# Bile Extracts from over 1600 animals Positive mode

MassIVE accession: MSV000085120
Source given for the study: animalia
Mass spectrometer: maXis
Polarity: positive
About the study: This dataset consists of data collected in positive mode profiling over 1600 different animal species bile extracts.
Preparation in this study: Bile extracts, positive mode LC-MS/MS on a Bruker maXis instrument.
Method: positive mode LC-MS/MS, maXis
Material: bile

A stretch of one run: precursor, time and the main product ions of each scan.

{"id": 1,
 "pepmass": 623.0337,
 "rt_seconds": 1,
 "peak_list": [[289.943,82],[290.928,55],[329.959,58],[331.953,114],[351.958,93],[353.960,56],[393.970,238],[413.977,144],[415.970,166],[455.989,199],[457.980,68],[475.996,239],[477.989,419],[478.984,60],[540.005,1000],[541.011,122],[558.017,370],[623.033,993]]}

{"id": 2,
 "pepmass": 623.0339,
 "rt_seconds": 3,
 "peak_list": [[287.947,59],[289.945,90],[291.940,66],[331.952,126],[351.960,83],[353.951,50],[393.970,230],[395.967,46],[413.978,167],[415.971,143],[455.986,226],[457.984,71],[475.997,200],[477.989,379],[540.006,1000],[541.007,125],[558.018,391],[623.033,962]]}

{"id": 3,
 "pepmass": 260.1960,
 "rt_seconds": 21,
 "peak_list": [[102.056,37],[104.100,43],[114.060,44],[125.002,56],[129.100,99],[130.049,1000],[130.085,178],[131.024,41],[131.052,82],[132.101,532],[136.041,42],[137.044,40],[143.112,77],[147.078,139],[147.113,109],[158.097,42],[195.115,47],[215.141,257]]}

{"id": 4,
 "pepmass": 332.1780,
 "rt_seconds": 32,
 "peak_list": [[120.080,1000],[121.085,49],[130.049,37],[130.087,42],[131.047,50],[141.066,58],[142.127,38],[148.060,44],[149.052,37],[157.129,80],[166.085,301],[173.131,41],[187.108,69],[187.144,392],[197.131,45],[201.084,89],[215.140,68],[219.099,38]]}

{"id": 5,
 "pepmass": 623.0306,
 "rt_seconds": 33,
 "peak_list": [[269.936,59],[289.943,63],[331.953,125],[351.961,114],[353.954,65],[393.971,272],[395.960,61],[413.977,158],[415.968,146],[455.989,197],[457.977,96],[475.993,202],[477.990,434],[478.997,57],[540.006,1000],[541.011,150],[558.017,355],[623.032,832]]}

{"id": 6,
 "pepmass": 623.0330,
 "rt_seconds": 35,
 "peak_list": [[204.977,57],[289.944,80],[329.959,55],[331.954,138],[351.957,71],[353.958,52],[393.968,213],[413.978,131],[415.974,110],[455.989,169],[457.987,70],[475.994,221],[477.989,409],[478.976,54],[540.007,1000],[541.011,91],[558.018,306],[623.034,908]]}

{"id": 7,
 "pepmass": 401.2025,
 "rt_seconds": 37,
 "peak_list": [[114.068,91],[116.072,92],[127.086,167],[129.104,73],[136.074,65],[155.083,377],[156.078,69],[157.099,65],[158.090,76],[159.082,66],[186.123,96],[187.107,82],[199.104,83],[209.089,70],[217.122,170],[245.114,1000],[246.113,190],[302.126,161]]}

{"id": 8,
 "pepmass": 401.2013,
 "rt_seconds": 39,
 "peak_list": [[127.088,348],[129.105,82],[141.095,109],[155.082,265],[157.099,97],[173.094,112],[175.115,222],[187.071,96],[199.105,128],[200.141,79],[203.102,90],[217.120,212],[219.089,84],[227.098,112],[245.109,1000],[284.120,119],[302.133,330],[303.141,96]]}

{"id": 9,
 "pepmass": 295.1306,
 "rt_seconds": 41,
 "peak_list": [[97.068,62],[102.067,62],[110.075,100],[119.049,94],[120.080,1000],[122.063,51],[129.100,101],[136.075,138],[143.161,52],[147.077,89],[167.088,57],[185.086,65],[196.089,52],[202.066,65],[213.067,64],[231.136,60],[233.135,55],[249.132,50]]}

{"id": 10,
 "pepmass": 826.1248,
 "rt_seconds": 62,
 "peak_list": [[146.056,62],[188.070,581],[189.062,62],[205.098,162],[540.024,36],[621.868,36],[622.029,1000],[622.929,34],[623.035,153]]}

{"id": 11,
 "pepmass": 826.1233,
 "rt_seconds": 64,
 "peak_list": [[146.044,49],[188.071,499],[189.068,35],[193.101,34],[205.098,122],[235.151,44],[240.998,32],[308.153,37],[501.070,33],[540.007,60],[622.022,1000],[622.970,41],[623.044,181]]}

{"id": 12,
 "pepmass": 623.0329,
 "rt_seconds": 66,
 "peak_list": [[289.943,86],[290.928,48],[331.952,171],[351.960,88],[373.964,48],[393.969,237],[395.961,49],[413.978,157],[415.973,135],[455.986,186],[457.984,69],[475.991,234],[477.988,425],[478.994,65],[540.007,1000],[541.009,149],[558.017,364],[623.031,917]]}

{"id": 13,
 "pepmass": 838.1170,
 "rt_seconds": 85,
 "peak_list": [[136.075,35],[144.080,309],[145.084,44],[169.026,32],[217.043,33],[217.096,275],[218.093,297],[219.096,49],[415.029,39],[494.145,36],[539.995,46],[621.789,42],[621.909,74],[621.956,140],[622.028,1000],[622.910,47],[623.027,141],[728.117,32]]}

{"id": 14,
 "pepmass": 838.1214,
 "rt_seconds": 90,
 "peak_list": [[144.081,319],[145.087,31],[173.107,41],[217.093,173],[218.090,205],[540.007,33],[621.938,163],[622.032,1000],[623.036,189],[623.993,31]]}

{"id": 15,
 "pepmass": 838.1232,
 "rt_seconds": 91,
 "peak_list": [[144.081,262],[145.085,58],[167.026,41],[217.097,257],[218.093,432],[219.102,88],[621.908,58],[622.031,1000],[622.927,46],[623.037,176],[644.013,42]]}

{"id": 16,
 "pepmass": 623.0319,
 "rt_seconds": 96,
 "peak_list": [[289.945,53],[290.928,45],[331.952,85],[351.958,85],[353.958,60],[373.962,57],[393.970,219],[413.976,142],[415.972,146],[455.986,221],[457.980,66],[475.994,193],[477.987,361],[478.984,50],[540.007,1000],[541.009,93],[558.018,348],[623.032,988]]}

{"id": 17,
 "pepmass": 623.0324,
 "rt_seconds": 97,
 "peak_list": [[287.946,59],[289.942,70],[331.955,120],[351.960,114],[353.960,55],[393.970,255],[413.979,140],[415.971,125],[455.989,194],[457.983,62],[475.994,256],[477.988,476],[478.993,56],[540.005,1000],[541.009,118],[558.018,327],[559.021,51],[623.034,926]]}

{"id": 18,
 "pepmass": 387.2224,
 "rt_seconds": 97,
 "peak_list": [[114.066,72],[127.089,81],[141.090,72],[163.062,59],[171.113,76],[173.101,86],[173.130,446],[175.126,81],[187.028,63],[187.078,150],[187.105,1000],[188.103,75],[197.128,86],[225.049,61],[233.037,72],[327.081,275],[329.993,63],[336.225,60]]}

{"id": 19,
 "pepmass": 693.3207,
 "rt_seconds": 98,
 "peak_list": [[120.069,62],[120.086,83],[136.070,97],[155.084,179],[172.110,110],[200.101,403],[201.098,96],[201.117,79],[212.101,307],[234.110,75],[261.128,78],[269.147,89],[331.162,1000],[332.111,72],[332.160,125],[494.187,101],[494.217,234],[621.987,86]]}

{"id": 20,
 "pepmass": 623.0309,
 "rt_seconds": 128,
 "peak_list": [[269.939,56],[287.947,58],[289.944,78],[331.954,126],[351.959,92],[353.954,66],[373.967,53],[393.968,240],[413.977,154],[415.969,155],[455.983,212],[475.994,233],[477.989,358],[478.977,55],[540.003,1000],[541.016,110],[558.016,351],[623.032,846]]}

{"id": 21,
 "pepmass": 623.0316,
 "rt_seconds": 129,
 "peak_list": [[287.947,60],[289.943,78],[329.959,55],[331.954,132],[351.961,132],[353.957,78],[393.969,273],[413.978,203],[415.971,121],[455.986,208],[457.983,58],[475.993,263],[477.990,453],[478.981,66],[540.006,1000],[541.010,140],[558.016,385],[623.031,932]]}

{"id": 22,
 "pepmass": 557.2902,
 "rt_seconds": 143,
 "peak_list": [[143.120,103],[167.080,84],[183.110,97],[185.088,141],[187.101,91],[203.078,119],[203.102,444],[216.143,85],[224.106,316],[226.083,91],[229.149,126],[242.113,1000],[243.114,172],[245.117,447],[327.159,151],[327.201,441],[355.199,254],[557.298,110]]}

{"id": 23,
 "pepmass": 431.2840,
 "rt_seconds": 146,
 "peak_list": [[142.121,136],[171.098,76],[173.095,57],[181.097,62],[185.165,1000],[186.166,134],[187.109,103],[187.146,66],[197.127,145],[199.141,75],[199.181,58],[201.120,111],[213.161,722],[214.147,88],[214.164,97],[215.137,263],[219.134,217],[312.220,67]]}

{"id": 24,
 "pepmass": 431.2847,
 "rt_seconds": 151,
 "peak_list": [[115.056,44],[171.148,116],[173.125,48],[185.163,1000],[186.170,94],[187.110,62],[187.145,51],[195.111,47],[199.148,42],[201.124,119],[213.160,486],[214.159,50],[215.136,156],[217.119,45],[219.134,167],[220.130,42],[241.087,46],[282.144,50]]}

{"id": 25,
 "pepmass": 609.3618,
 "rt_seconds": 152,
 "peak_list": [[98.063,73],[126.050,120],[136.075,83],[185.164,150],[195.111,212],[203.102,472],[213.159,108],[235.109,543],[245.112,898],[246.119,105],[263.105,141],[300.153,1000],[301.151,123],[346.165,83],[397.113,85],[397.208,926],[398.210,339],[606.256,73]]}

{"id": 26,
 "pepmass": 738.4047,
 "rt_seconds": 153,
 "peak_list": [[126.055,48],[167.119,43],[185.155,32],[195.114,142],[213.160,90],[235.097,76],[300.153,31],[332.146,177],[407.271,30],[429.197,601],[430.194,101],[431.213,33],[526.250,1000],[527.257,292],[528.255,79]]}

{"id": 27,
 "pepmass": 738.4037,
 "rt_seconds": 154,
 "peak_list": [[126.053,73],[167.117,32],[185.088,36],[185.164,55],[195.113,140],[213.160,84],[310.210,33],[332.142,147],[333.149,45],[429.113,48],[429.196,545],[430.202,101],[526.132,32],[526.249,1000],[527.254,293],[528.250,57]]}

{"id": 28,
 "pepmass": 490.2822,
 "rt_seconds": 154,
 "peak_list": [[101.068,50],[118.087,70],[120.080,120],[143.116,77],[159.077,166],[175.108,195],[187.143,1000],[188.144,69],[201.127,54],[215.140,282],[219.146,70],[226.114,96],[227.106,109],[230.115,44],[245.105,47],[258.147,52],[276.157,131],[279.129,45]]}

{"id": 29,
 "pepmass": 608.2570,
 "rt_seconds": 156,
 "peak_list": [[155.079,108],[185.171,105],[195.095,147],[203.105,283],[235.108,514],[236.111,107],[245.113,1000],[246.114,108],[258.153,109],[263.105,145],[279.088,119],[300.104,121],[300.148,435],[301.154,106],[346.159,118],[355.187,102],[397.208,572],[398.216,130]]}

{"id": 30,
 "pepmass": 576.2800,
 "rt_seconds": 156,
 "peak_list": [[101.072,88],[129.066,115],[166.088,157],[169.064,269],[173.130,146],[181.096,110],[186.087,280],[201.124,151],[207.116,88],[215.136,340],[226.026,93],[263.136,406],[264.138,104],[297.114,105],[301.072,1000],[302.070,96],[314.144,105],[373.183,105]]}
